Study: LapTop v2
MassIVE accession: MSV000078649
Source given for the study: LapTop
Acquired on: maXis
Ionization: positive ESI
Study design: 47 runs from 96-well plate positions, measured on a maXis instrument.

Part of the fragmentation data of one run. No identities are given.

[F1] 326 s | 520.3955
- Strong [above 25% of base peak]: 125.000 / 184.074
- Weak [below 25%]: 98.984 / 104.107 / 105.067 / 105.106 / 109.101 / 121.099 / 149.096 / 163.016 / 163.112 / 166.063 / 167.065 / 183.854 / 185.077 / 186.076 / 192.109 / 199.148 / 251.126 / 258.111 / 337.271 / 338.273 / 339.283 / 502.331 / 503.340 / 517.305 / 518.321 / 518.368

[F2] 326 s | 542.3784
- Strong [above 25% of base peak]: 104.107 / 107.087 / 146.980 / 151.113 / 317.171 / 483.249 / 540.320
- Weak [below 25%]: 93.075 / 109.102 / 121.065 / 125.096 / 133.100 / 161.099 / 179.102 / 184.073 / 189.129 / 269.110 / 291.195 / 293.177 / 329.230 / 333.200 / 337.272 / 345.203 / 419.250 / 437.877 / 485.237 / 525.354 / 539.292

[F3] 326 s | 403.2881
- Strong [above 25% of base peak]: 58.090 / 91.054 / 95.090 / 105.070 / 124.986 / 130.074 / 130.985 / 132.968 / 142.102 / 150.069 / 154.100 / 163.905 / 171.111 / 181.120 / 188.109 / 197.005 / 201.104 / 203.057 / 213.041 / 260.153 / 265.168 / 280.149 / 285.174 / 288.164 / 313.146 / 315.190 / 401.232 / 401.272

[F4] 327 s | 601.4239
- Strong [above 25% of base peak]: 107.087 / 123.119 / 133.101 / 149.098 / 157.104 / 161.092 / 171.100 / 227.127 / 249.142 / 261.117 / 319.184 / 333.198 / 334.201 / 337.099 / 347.218 / 359.204 / 378.231 / 417.223 / 503.285 / 583.346 / 598.349 / 599.348
- Weak [below 25%]: 121.062 / 166.079 / 211.101 / 335.179 / 401.231 / 485.286

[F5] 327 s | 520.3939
- Strong [above 25% of base peak]: 184.072
- Weak [below 25%]: 104.107 / 107.085 / 123.083 / 124.999 / 133.102 / 135.082 / 163.108 / 166.063 / 185.077 / 186.077 / 199.139 / 251.125 / 251.157 / 261.105 / 262.126 / 267.160 / 268.148 / 291.155 / 293.134 / 337.269 / 349.186 / 369.208 / 501.283 / 502.319 / 517.318 / 518.321 / 518.385

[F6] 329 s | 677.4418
- Strong [above 25% of base peak]: 95.088 / 109.099 / 116.065 / 121.106 / 135.118 / 145.098 / 151.112 / 159.083 / 163.071 / 164.111 / 165.085 / 167.108 / 175.107 / 211.097 / 221.116 / 251.121 / 259.125 / 279.158 / 315.193 / 365.132 / 367.209 / 487.300 / 515.317 / 519.277 / 561.333 / 674.408 / 675.353 / 675.426

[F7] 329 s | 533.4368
- Strong [above 25% of base peak]: 531.361
- Weak [below 25%]: 109.067 / 122.106 / 125.117 / 165.089 / 191.112 / 193.119 / 200.104 / 208.138 / 223.112 / 225.160 / 227.119 / 228.052 / 231.130 / 277.174 / 278.182 / 279.190 / 281.170 / 311.263 / 317.171 / 341.187 / 375.207 / 415.286 / 433.260 / 455.269 / 487.305 / 514.375 / 515.363

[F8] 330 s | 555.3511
- Strong [above 25% of base peak]: 98.982 / 155.010 / 245.138 / 553.319
- Weak [below 25%]: 99.083 / 105.073 / 107.084 / 125.095 / 131.085 / 145.107 / 167.106 / 171.098 / 181.125 / 183.105 / 184.072 / 225.107 / 227.129 / 239.233 / 241.135 / 251.209 / 269.139 / 313.277 / 331.168 / 353.270 / 417.230 / 459.236 / 535.356 / 537.361

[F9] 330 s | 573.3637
- Strong [above 25% of base peak]: 313.272 / 314.277
- Weak [below 25%]: 98.984 / 125.098 / 147.079 / 149.095 / 155.007 / 163.111 / 171.112 / 173.019 / 173.094 / 181.101 / 219.092 / 239.235 / 245.134 / 257.247 / 273.183 / 275.125 / 291.150 / 303.191 / 330.205 / 387.244 / 389.188 / 416.261 / 502.281 / 519.278 / 571.329 / 571.378

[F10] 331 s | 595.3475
- Strong [above 25% of base peak]: 109.099 / 121.064 / 133.102 / 141.093 / 159.115 / 171.118 / 187.113 / 191.105 / 195.005 / 203.059 / 209.125 / 265.007 / 275.126 / 283.022 / 313.271 / 357.061 / 377.200 / 406.232 / 415.218 / 415.263 / 416.219 / 433.232 / 575.325 / 576.323 / 581.323 / 592.393 / 593.320 / 593.371

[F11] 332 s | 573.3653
- Strong [above 25% of base peak]: 275.126 / 313.273 / 571.341 / 571.348
- Weak [below 25%]: 97.098 / 105.069 / 151.110 / 155.010 / 159.122 / 181.808 / 185.132 / 213.107 / 216.099 / 227.125 / 235.162 / 239.140 / 261.035 / 261.103 / 314.303 / 333.209 / 337.192 / 359.184 / 361.195 / 364.223 / 401.225 / 417.241 / 435.243 / 503.319

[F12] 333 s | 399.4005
- Strong [above 25% of base peak]: 296.294 / 297.297
- Weak [below 25%]: 92.057 / 105.073 / 109.101 / 117.069 / 119.087 / 131.088 / 132.089 / 135.123 / 143.090 / 143.818 / 147.118 / 152.087 / 157.099 / 161.140 / 164.071 / 221.150 / 239.052 / 239.211 / 239.233 / 241.118 / 279.093 / 281.105 / 289.218 / 291.139 / 345.170 / 377.209

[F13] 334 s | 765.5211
- Strong [above 25% of base peak]: 171.103 / 211.093 / 251.128 / 351.219 / 437.209 / 577.333 / 591.329 / 761.421 / 763.417 / 763.472
- Weak [below 25%]: 109.102 / 133.098 / 153.088 / 169.086 / 227.128 / 237.118 / 293.139 / 299.136 / 301.181 / 363.218 / 401.233 / 421.217 / 426.269 / 478.282 / 491.259 / 575.360 / 761.361 / 762.411

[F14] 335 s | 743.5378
- Strong [above 25% of base peak]: 97.101 / 125.097 / 127.111 / 133.103 / 153.093 / 171.104 / 227.128 / 228.131 / 245.143 / 275.197 / 292.188 / 293.209 / 333.201 / 381.227 / 397.222 / 399.231 / 415.234 / 455.258 / 561.329 / 688.372 / 740.436 / 741.429
- Weak [below 25%]: 131.081 / 183.068 / 194.128 / 329.210 / 398.225 / 413.228

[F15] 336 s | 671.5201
- Strong [above 25% of base peak]: 119.089 / 133.097 / 143.090 / 145.100 / 157.103 / 159.117 / 163.110 / 171.109 / 173.134 / 191.108 / 201.090 / 227.133 / 251.153 / 317.171 / 333.209 / 359.213 / 361.201 / 365.135 / 365.197 / 417.230 / 485.295 / 487.303 / 495.243 / 503.337 / 511.329 / 555.336 / 668.420 / 669.416

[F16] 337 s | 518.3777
- Strong [above 25% of base peak]: 104.106 / 313.274 / 459.252 / 460.252 / 516.292
- Weak [below 25%]: 52.940 / 123.086 / 133.109 / 146.984 / 182.055 / 187.028 / 191.101 / 198.146 / 221.112 / 303.182 / 321.165 / 333.201 / 351.200 / 361.202 / 361.232 / 403.241 / 415.215 / 456.557 / 461.251 / 502.339 / 503.287 / 515.295 / 516.347

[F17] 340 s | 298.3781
- Strong [above 25% of base peak]: 68.921 / 81.014 / 93.071 / 95.091 / 105.068 / 108.993 / 110.993 / 128.136 / 136.928 / 153.016 / 156.173 / 157.179 / 158.192 / 159.192 / 159.210 / 161.130 / 163.120 / 163.148 / 167.003 / 177.205 / 186.224 / 187.216 / 190.087 / 199.160 / 211.026 / 218.788 / 242.190 / 246.773

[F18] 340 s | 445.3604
- Strong [above 25% of base peak]: 105.072 / 107.085 / 109.103 / 119.086 / 128.990 / 133.107 / 136.084 / 137.057 / 147.116 / 159.089 / 159.114 / 165.035 / 185.132 / 200.096 / 214.108 / 219.180 / 225.164 / 235.121 / 265.230 / 285.084 / 322.120 / 331.189 / 368.150 / 383.224 / 386.786 / 399.116 / 443.221 / 443.266

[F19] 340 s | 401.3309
- Strong [above 25% of base peak]: 78.094 / 91.051 / 95.091 / 112.045 / 119.082 / 125.098 / 135.081 / 155.089 / 161.142 / 179.134 / 182.936 / 182.998 / 205.160 / 208.104 / 209.155 / 213.128 / 227.051 / 231.174 / 237.141 / 245.070 / 256.239 / 268.143 / 283.267 / 296.306 / 299.143 / 302.184 / 398.393 / 399.251

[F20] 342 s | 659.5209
- Strong [above 25% of base peak]: 119.089 / 122.102 / 123.081 / 129.072 / 133.067 / 147.085 / 149.134 / 157.099 / 159.076 / 167.101 / 173.128 / 187.148 / 193.156 / 241.153 / 252.152 / 281.181 / 307.200 / 318.178 / 318.243 / 331.190 / 333.167 / 333.218 / 365.133 / 393.201 / 403.248 / 435.325 / 624.434 / 657.426

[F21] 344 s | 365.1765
- Strong [above 25% of base peak]: 79.991 / 104.850 / 105.031 / 119.049 / 133.097 / 136.033 / 142.071 / 145.121 / 152.073 / 153.077 / 165.084 / 167.042 / 168.092 / 174.129 / 174.996 / 182.020 / 197.114 / 211.104 / 219.082 / 227.092 / 235.005 / 260.982 / 261.171 / 303.232 / 318.206 / 352.707 / 363.203 / 363.249

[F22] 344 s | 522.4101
- Strong [above 25% of base peak]: 125.001 / 184.073 / 519.335 / 520.321
- Weak [below 25%]: 104.107 / 105.034 / 119.087 / 133.099 / 135.115 / 149.097 / 151.109 / 153.126 / 157.096 / 166.065 / 173.214 / 185.069 / 197.129 / 211.184 / 258.110 / 261.149 / 271.170 / 293.165 / 337.236 / 339.284 / 364.216 / 365.133 / 503.331 / 504.349

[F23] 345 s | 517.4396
- Strong [above 25% of base peak]: 515.297 / 515.359
- Weak [below 25%]: 145.101 / 155.823 / 165.094 / 170.955 / 171.114 / 177.022 / 177.097 / 195.053 / 195.099 / 207.137 / 219.214 / 227.131 / 239.133 / 261.148 / 291.161 / 293.208 / 294.220 / 327.232 / 373.198 / 378.198 / 408.413 / 414.235 / 419.228 / 419.272 / 447.213 / 514.353

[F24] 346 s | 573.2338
- Strong [above 25% of base peak]: 107.094 / 135.077 / 145.098 / 149.057 / 203.091 / 231.168 / 233.078 / 234.143 / 245.140 / 291.195 / 307.200 / 347.227 / 381.094 / 385.230 / 437.247 / 451.132 / 501.310 / 513.342 / 529.326 / 559.325 / 571.284 / 571.366
- Weak [below 25%]: 134.096 / 175.087 / 227.155 / 243.137 / 435.240 / 535.369

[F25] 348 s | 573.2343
- Strong [above 25% of base peak]: 97.105 / 123.083 / 125.061 / 145.101 / 147.115 / 149.093 / 171.114 / 185.143 / 251.124 / 261.147 / 277.135 / 291.199 / 305.213 / 333.153 / 333.199 / 335.177 / 337.279 / 385.240 / 386.241 / 415.245 / 421.252 / 429.250 / 443.248 / 475.267 / 570.344 / 570.382 / 571.342 / 571.386

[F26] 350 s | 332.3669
- Strong [above 25% of base peak]: 91.056 / 240.268
- Weak [below 25%]: 65.948 / 82.929 / 92.060 / 113.075 / 115.055 / 116.863 / 119.095 / 131.088 / 133.035 / 143.094 / 160.997 / 163.122 / 175.019 / 176.071 / 187.107 / 191.022 / 212.242 / 229.192 / 239.945 / 240.301 / 241.271 / 242.183 / 242.275 / 281.075 / 285.819 / 315.780

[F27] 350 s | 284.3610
- Strong [above 25% of base peak]: 86.955 / 96.094 / 113.045 / 116.082 / 118.873 / 130.065 / 132.094 / 133.935 / 135.038 / 135.056 / 138.941 / 142.994 / 144.088 / 150.083 / 153.126 / 157.104 / 160.998 / 169.120 / 181.878 / 186.086 / 198.106 / 201.166 / 202.075 / 207.109 / 208.204 / 254.269 / 268.302

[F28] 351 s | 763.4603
- Strong [above 25% of base peak]: 421.232
- Weak [below 25%]: 141.088 / 146.981 / 157.101 / 203.042 / 221.054 / 241.179 / 255.167 / 321.142 / 322.147 / 365.136 / 366.140 / 417.255 / 419.238 / 422.235 / 423.241 / 424.251 / 761.427 / 761.460

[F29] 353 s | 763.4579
- Strong [above 25% of base peak]: 321.144 / 365.137 / 421.232
- Weak [below 25%]: 109.107 / 133.100 / 146.981 / 184.073 / 191.075 / 221.054 / 227.139 / 247.135 / 275.203 / 289.131 / 322.149 / 359.222 / 417.252 / 419.244 / 419.313 / 422.230 / 423.241 / 423.266 / 445.255 / 516.332 / 525.281 / 760.433 / 760.454 / 761.397 / 763.452

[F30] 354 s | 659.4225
- Strong [above 25% of base peak]: 365.135
- Weak [below 25%]: 107.085 / 121.069 / 121.099 / 123.117 / 131.084 / 135.116 / 145.061 / 145.103 / 151.109 / 159.113 / 163.112 / 171.117 / 239.185 / 243.176 / 297.184 / 317.209 / 319.182 / 319.232 / 335.172 / 361.256 / 363.238 / 365.193 / 366.139 / 367.135 / 624.430 / 657.393 / 657.438

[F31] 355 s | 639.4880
- Strong [above 25% of base peak]: 119.084 / 184.073 / 365.135 / 366.139
- Weak [below 25%]: 93.069 / 105.035 / 135.080 / 147.080 / 157.098 / 161.096 / 161.130 / 171.113 / 173.097 / 173.127 / 175.114 / 187.115 / 187.153 / 193.126 / 199.146 / 203.144 / 213.156 / 257.148 / 267.158 / 279.167 / 423.278 / 625.361 / 636.378 / 637.371

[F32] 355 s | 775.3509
- Strong [above 25% of base peak]: 365.133 / 366.143 / 435.267 / 773.489
- Weak [below 25%]: 95.021 / 123.085 / 138.093 / 145.108 / 163.071 / 179.106 / 184.075 / 191.097 / 199.098 / 227.138 / 303.162 / 305.128 / 336.205 / 349.194 / 364.948 / 419.244 / 433.251 / 433.293 / 434.292 / 436.272 / 437.183 / 572.311 / 591.351 / 772.477

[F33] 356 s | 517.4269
- Strong [above 25% of base peak]: 111.083 / 161.124 / 171.100 / 227.126 / 245.135 / 311.254 / 515.365
- Weak [below 25%]: 107.083 / 111.005 / 125.110 / 133.102 / 137.095 / 137.130 / 171.059 / 201.177 / 233.116 / 237.224 / 245.073 / 249.114 / 306.064 / 313.311 / 350.197 / 361.214 / 420.293 / 481.349 / 483.362 / 495.127 / 515.300

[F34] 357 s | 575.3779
- Strong [above 25% of base peak]: 105.071 / 185.125 / 191.106 / 209.078 / 227.128 / 245.141 / 261.136 / 267.115 / 277.195 / 293.165 / 302.170 / 304.098 / 309.209 / 317.208 / 331.184 / 365.136 / 387.218 / 391.217 / 395.334 / 513.381 / 515.313 / 572.392 / 573.297 / 573.406
- Weak [below 25%]: 145.104 / 197.128 / 264.970 / 361.229

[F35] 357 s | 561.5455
- Strong [above 25% of base peak]: 107.084 / 133.101 / 134.103 / 193.110 / 245.135 / 267.156 / 275.195 / 291.152 / 294.248 / 305.330 / 307.258 / 331.232 / 343.210 / 345.196 / 347.225 / 365.133 / 503.300 / 515.357 / 515.420 / 525.476 / 559.335 / 559.365
- Weak [below 25%]: 111.087 / 277.175 / 291.194 / 385.316 / 403.240 / 543.341

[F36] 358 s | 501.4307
- Strong [above 25% of base peak]: 91.054 / 113.064 / 113.123 / 119.032 / 119.085 / 121.065 / 129.078 / 131.089 / 158.111 / 169.099 / 173.125 / 175.048 / 201.159 / 213.116 / 230.162 / 290.156 / 343.244 / 347.225 / 365.191 / 381.287 / 429.306 / 444.112 / 484.316 / 484.384 / 485.342 / 486.340 / 499.306 / 499.343

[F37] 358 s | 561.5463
- Strong [above 25% of base peak]: 47.013 / 109.103 / 119.085 / 135.081 / 160.114 / 227.130 / 231.135 / 251.119 / 287.150 / 298.727 / 303.163 / 317.185 / 321.205 / 345.236 / 351.207 / 359.215 / 363.213 / 388.187 / 393.218 / 401.229 / 403.242 / 429.256 / 433.250 / 433.403 / 463.247 / 541.350 / 543.483 / 559.351

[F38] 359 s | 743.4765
- Strong [above 25% of base peak]: 483.369 / 484.372
- Weak [below 25%]: 95.085 / 97.098 / 107.087 / 123.117 / 125.097 / 135.080 / 171.101 / 172.106 / 177.090 / 193.120 / 227.130 / 228.133 / 239.236 / 240.246 / 257.246 / 261.039 / 313.275 / 389.198 / 403.280 / 404.294 / 485.380 / 497.316 / 502.318 / 739.966 / 740.470 / 741.456

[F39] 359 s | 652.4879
- Strong [above 25% of base peak]: 184.073
- Weak [below 25%]: 98.983 / 107.086 / 119.091 / 121.099 / 125.000 / 139.080 / 161.099 / 166.081 / 183.116 / 185.078 / 186.077 / 188.077 / 199.110 / 213.166 / 267.161 / 277.175 / 347.227 / 365.137 / 365.279 / 371.201 / 465.297 / 466.293 / 467.300 / 649.432 / 650.389 / 650.406 / 650.445

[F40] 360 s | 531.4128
- Strong [above 25% of base peak]: 171.102 / 217.086 / 371.238 / 415.283 / 417.254 / 529.347
- Weak [below 25%]: 95.083 / 109.102 / 111.083 / 122.969 / 125.098 / 133.099 / 151.114 / 153.088 / 165.081 / 171.124 / 189.159 / 190.167 / 205.083 / 277.179 / 319.155 / 343.252 / 387.239 / 414.270 / 425.302 / 468.320 / 474.306 / 528.335

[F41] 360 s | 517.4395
- Strong [above 25% of base peak]: 149.132 / 155.110 / 159.114 / 171.098 / 172.103 / 227.129 / 245.141 / 312.258 / 327.197 / 515.369
- Weak [below 25%]: 105.069 / 123.075 / 146.107 / 149.098 / 153.093 / 179.118 / 195.209 / 197.122 / 203.178 / 247.129 / 249.149 / 253.104 / 331.187 / 364.174 / 365.184 / 391.249 / 481.337 / 514.366

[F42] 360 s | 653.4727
- Strong [above 25% of base peak]: 184.074 / 651.411
- Weak [below 25%]: 107.085 / 125.001 / 144.091 / 151.115 / 161.077 / 171.112 / 185.073 / 187.110 / 189.123 / 191.105 / 209.116 / 211.096 / 227.185 / 267.127 / 275.176 / 315.198 / 321.232 / 326.184 / 365.140 / 414.274 / 447.288 / 465.299 / 466.293 / 635.401 / 650.451 / 651.911

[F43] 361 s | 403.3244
- Strong [above 25% of base peak]: 95.048 / 96.993 / 101.058 / 118.073 / 119.097 / 123.040 / 123.082 / 139.009 / 153.132 / 157.101 / 161.135 / 184.986 / 200.099 / 206.126 / 212.151 / 219.165 / 227.066 / 233.141 / 239.210 / 247.151 / 285.198 / 303.247 / 309.204 / 343.237 / 353.365 / 385.281 / 389.137 / 401.257

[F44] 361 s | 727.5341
- Strong [above 25% of base peak]: 123.081 / 125.094 / 137.093 / 149.140 / 155.106 / 161.090 / 165.089 / 184.071 / 199.090 / 215.090 / 227.127 / 243.124 / 259.164 / 361.232 / 365.136 / 366.143 / 383.203 / 397.217 / 417.260 / 441.227 / 451.296 / 453.249 / 458.266 / 537.343 / 641.354 / 723.468 / 724.390 / 725.449

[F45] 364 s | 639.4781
- Strong [above 25% of base peak]: 184.086
- Weak [below 25%]: 109.106 / 121.113 / 125.009 / 125.070 / 125.105 / 185.089 / 191.119 / 199.107 / 215.100 / 229.171 / 233.081 / 237.183 / 239.161 / 251.183 / 257.149 / 293.194 / 347.277 / 365.159 / 365.289 / 366.168 / 391.217 / 561.445 / 607.435 / 636.412 / 636.465 / 637.428 / 637.437

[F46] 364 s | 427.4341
- Strong [above 25% of base peak]: 324.347
- Weak [below 25%]: 93.077 / 97.083 / 101.030 / 105.077 / 125.068 / 130.078 / 134.152 / 148.088 / 157.128 / 161.140 / 177.121 / 187.120 / 191.153 / 199.078 / 209.114 / 211.158 / 213.183 / 221.239 / 223.184 / 231.235 / 246.215 / 325.352 / 326.365 / 355.297 / 369.252 / 410.300 / 425.265

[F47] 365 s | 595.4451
- Strong [above 25% of base peak]: 142.060 / 155.067 / 161.056 / 169.099 / 171.063 / 209.115 / 215.144 / 216.092 / 237.189 / 251.134 / 301.142 / 318.211 / 319.224 / 333.190 / 365.132 / 375.205 / 469.231 / 509.270 / 510.272 / 592.346 / 593.375 / 593.439
- Weak [below 25%]: 96.983 / 151.071 / 188.003 / 208.104 / 283.206 / 563.879

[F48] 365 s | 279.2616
- Strong [above 25% of base peak]: 121.028 / 149.025 / 150.024
- Weak [below 25%]: 44.996 / 56.050 / 78.910 / 91.052 / 110.094 / 111.047 / 115.969 / 126.941 / 131.093 / 133.103 / 135.010 / 141.848 / 144.059 / 147.041 / 148.070 / 148.962 / 149.112 / 161.089 / 163.064 / 169.119 / 195.081 / 209.117 / 225.137 / 247.072 / 262.152

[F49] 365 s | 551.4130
- Strong [above 25% of base peak]: 126.066 / 127.037 / 127.075 / 155.069 / 157.094 / 159.111 / 199.094 / 287.147 / 289.168 / 303.135 / 331.171 / 425.218 / 465.243 / 466.250 / 479.260 / 548.360 / 549.347
- Weak [below 25%]: 111.040 / 133.100 / 171.063 / 197.103 / 215.084 / 218.080 / 227.121 / 246.139 / 275.194 / 547.301 / 548.428

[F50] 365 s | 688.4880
- Strong [above 25% of base peak]: 146.982 / 227.127 / 505.350 / 506.351 / 605.425 / 629.341 / 630.345 / 685.426
- Weak [below 25%]: 107.088 / 109.101 / 121.099 / 133.101 / 139.107 / 161.102 / 183.113 / 184.073 / 191.103 / 211.103 / 249.113 / 281.186 / 365.193 / 369.223 / 393.223 / 483.368 / 507.352 / 631.349 / 686.413 / 686.447

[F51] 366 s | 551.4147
- Strong [above 25% of base peak]: 109.067 / 111.040 / 117.067 / 127.039 / 155.067 / 161.094 / 163.115 / 171.114 / 181.083 / 193.123 / 199.091 / 205.163 / 227.128 / 233.119 / 260.128 / 287.147 / 301.248 / 303.139 / 319.230 / 339.252 / 425.212 / 465.247 / 466.258 / 509.371 / 534.355 / 548.330 / 548.365 / 549.368
